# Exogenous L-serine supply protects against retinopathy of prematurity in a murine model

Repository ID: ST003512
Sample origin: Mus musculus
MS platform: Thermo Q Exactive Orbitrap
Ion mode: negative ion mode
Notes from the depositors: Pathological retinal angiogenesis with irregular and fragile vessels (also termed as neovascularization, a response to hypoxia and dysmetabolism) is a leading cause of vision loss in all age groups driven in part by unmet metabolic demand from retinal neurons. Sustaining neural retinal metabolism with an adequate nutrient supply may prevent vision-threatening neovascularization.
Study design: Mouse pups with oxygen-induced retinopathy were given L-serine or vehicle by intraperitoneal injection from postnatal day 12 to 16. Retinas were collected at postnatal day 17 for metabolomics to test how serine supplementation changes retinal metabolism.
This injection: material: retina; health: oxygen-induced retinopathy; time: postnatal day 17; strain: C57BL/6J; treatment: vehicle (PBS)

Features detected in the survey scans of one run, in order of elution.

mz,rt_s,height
258.0609,936,1.4e4
175.0613,936,1.3e4
149.0454,936,1.3e4
328.0470,936,1.2e4
339.0342,936,1.2e4
146.0444,937,5.0e4
128.5260,937,4.4e4
358.0081,937,3.0e4
424.0347,937,2.5e4
418.0285,937,2.3e4
660.2681,937,1.3e4
137.5312,937,1.3e4
198.0395,937,1.3e4
398.0385,937,1.3e4
319.9582,939,5.8e4
147.0283,939,1.6e4
320.1671,940,3.8e4
502.0121,940,3.1e4
302.1484,940,2.2e4
418.0380,940,1.7e4
646.2525,940,1.7e4
84.0078,940,1.6e4
364.0251,942,4.9e4
358.0171,942,3.3e4
440.0200,942,1.7e4
379.9988,942,1.3e4
274.1398,942,1.2e4
379.9906,943,1.5e4
462.0019,943,1.4e4
338.9875,944,2.1e4
174.9456,946,9.9e4
156.9428,948,2.9e4
116.9047,948,1.1e4
195.0496,951,4.7e4
147.0284,951,3.7e4
94.9629,951,2.2e4
154.0607,951,1.5e4
274.8795,951,1.3e4
172.9161,951,1.2e4
166.0529,953,3.5e4
